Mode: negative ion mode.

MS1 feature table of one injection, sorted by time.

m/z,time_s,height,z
100.933,554,3.5e1,-
190.928,554,1.0e1,-
157.870,554,7.1e0,-
172.831,554,7.8e0,-
215.864,554,6.1e0,-
163.867,555,9.1e0,-
125.876,555,2.9e1,-
183.018,556,1.4e1,-
145.925,556,1.3e1,-
144.923,556,1.8e1,-
206.973,556,1.7e1,-
205.848,556,4.1e0,-
135.898,557,8.0e0,-
174.873,558,2.0e1,-
127.870,558,1.9e1,-
114.936,558,1.3e1,-
199.858,558,8.1e0,-
511.100,559,2.1e1,-
510.034,559,1.4e1,-
586.014,560,5.1e0,-
397.139,561,3.0e0,-
134.891,561,2.3e1,-
199.855,562,1.7e1,-
512.033,562,1.3e1,-
136.885,562,8.4e0,-
187.979,562,6.9e0,-
153.871,562,6.1e0,-
190.925,562,6.1e0,-
115.919,563,4.8e1,-
125.873,563,3.5e1,-
145.924,563,1.8e1,-
125.934,563,1.1e1,-
520.059,563,1.1e1,-
693.321,563,7.4e0,-
406.256,563,3.0e0,-
178.980,563,9.1e0,-
221.156,564,2.7e1,-
168.986,565,1.0e1,-
161.869,565,9.1e0,-
207.842,565,6.8e0,-
368.982,566,4.1e1,-
134.896,566,1.9e1,-
103.920,566,1.7e1,-
162.982,566,1.4e1,-
199.861,566,1.3e1,-
147.890,566,7.1e0,-
236.105,567,3.5e1,-
100.930,567,2.4e1,-
127.875,567,1.9e1,-
134.987,568,8.1e0,-
144.923,568,2.0e1,-
146.939,568,1.9e1,-
118.992,568,8.1e0,-
174.872,569,1.6e1,-
102.949,569,2.7e1,-
129.929,569,6.1e0,-
124.898,569,4.1e0,-
501.123,570,5.1e0,-
293.180,570,2.1e1,-
273.786,570,5.1e0,-
125.929,571,1.6e1,-
187.982,571,6.8e0,-
150.904,571,5.1e0,-
117.928,571,2.7e1,-
135.899,571,9.1e0,-
1014.531,571,7.1e0,-
160.847,572,1.4e1,-
207.835,572,7.1e0,-
113.930,572,6.1e0,-
172.865,573,9.1e0,-
153.875,573,8.1e0,-
168.991,573,8.1e0,-
145.929,573,1.2e1,-
183.020,573,1.1e1,-
405.252,574,8.0e0,-
195.813,575,8.1e0,-
339.201,577,8.8e0,-
134.892,577,2.6e1,-
136.896,577,1.0e1,-
195.819,577,6.3e0,-
162.980,578,1.2e1,-
187.983,578,9.1e0,-
145.928,579,1.3e1,-
151.926,579,3.0e0,-
368.979,579,2.8e1,-
172.870,580,1.7e1,-
160.840,580,1.7e1,-
112.987,580,1.1e1,-
118.939,580,7.8e0,-
127.868,580,2.1e1,-
141.868,580,1.1e1,-
183.020,581,1.3e1,-
173.870,581,1.3e1,-
135.897,581,9.1e0,-
101.934,581,1.4e1,-
159.875,582,1.2e1,-
195.809,582,8.1e0,-
163.860,582,7.1e0,-
197.810,582,9.1e0,-
215.871,583,1.0e1,-
122.893,583,8.1e0,-
197.854,583,4.1e0,-
469.781,583,5.1e0,-
265.830,583,5.1e0,-
161.864,584,1.4e1,-
135.904,584,9.1e0,-
123.904,584,5.7e0,-
134.890,584,2.2e1,-
145.932,585,1.5e1,-
168.989,586,1.0e1,-
162.986,586,1.5e1,-
368.973,587,2.6e1,-
146.938,587,1.5e1,-
218.869,587,1.4e1,-
144.924,588,1.8e1,-
118.929,588,1.4e1,-
161.868,588,1.6e1,-
207.836,588,9.1e0,-
151.880,588,7.1e0,-
206.974,589,1.8e1,-
172.865,589,1.2e1,-
105.937,589,3.0e0,-
160.840,590,1.5e1,-
217.859,590,9.1e0,-
183.024,590,8.1e0,-
176.851,590,5.2e0,-
170.835,590,1.0e1,-
584.192,591,2.9e1,-
630.198,591,2.4e1,-
172.826,591,6.1e0,-
125.927,591,1.8e1,-
102.949,592,3.1e1,-
405.259,592,9.1e0,-
215.865,592,6.1e0,-
134.990,592,8.5e0,-
180.861,592,5.1e0,-
164.841,592,5.1e0,-
532.279,593,3.6e1,-
145.927,593,1.2e1,-
250.186,593,2.1e1,-
143.868,594,7.1e0,-
218.869,595,8.8e0,-
141.867,595,7.0e0,-
165.912,595,4.2e0,-
252.835,595,3.8e0,-
144.923,595,1.6e1,-
135.900,595,1.1e1,-
250.195,596,1.6e1,-
117.929,596,3.5e1,-
136.896,597,1.3e1,-
162.981,597,1.1e1,-
118.992,597,7.1e0,-
125.874,597,2.8e1,-
125.932,597,1.6e1,-
460.237,597,5.1e0,-
114.938,598,1.6e1,-
151.875,598,4.1e0,-
206.977,598,1.6e1,-
486.274,599,2.4e1,-
183.012,599,9.1e0,-
261.853,599,4.1e0,-
146.940,599,1.9e1,-
103.921,599,1.7e1,-
134.894,600,2.6e1,-
127.875,600,1.8e1,-
469.765,600,4.1e0,-
112.986,600,8.1e0,-
199.805,600,7.6e0,-
173.876,601,1.5e1,-
141.865,601,8.1e0,-
249.184,601,5.3e1,-
125.924,601,1.2e1,-
218.872,601,1.1e1,-
178.979,601,1.0e1,-
172.866,601,9.6e0,-
178.862,601,4.7e0,-
125.872,602,2.7e1,-
134.987,603,1.0e1,-
143.864,603,5.1e0,-
164.842,603,1.3e1,-
145.931,604,1.5e1,-
187.860,604,6.5e0,-
174.830,604,5.9e0,-
172.833,604,1.1e1,-
209.833,604,7.1e0,-
249.189,606,4.9e1,-
127.871,606,1.6e1,-
144.925,606,1.4e1,-
118.933,606,1.2e1,-
722.368,606,4.9e1,-
162.844,606,1.7e1,-
217.864,606,1.0e1,-
122.895,606,9.6e0,-
170.832,606,9.4e0,-
178.971,606,8.1e0,-
429.812,606,4.1e0,-
610.300,606,4.1e0,-
609.274,607,1.6e1,-
677.371,607,2.3e1,-
205.839,607,9.1e0,-
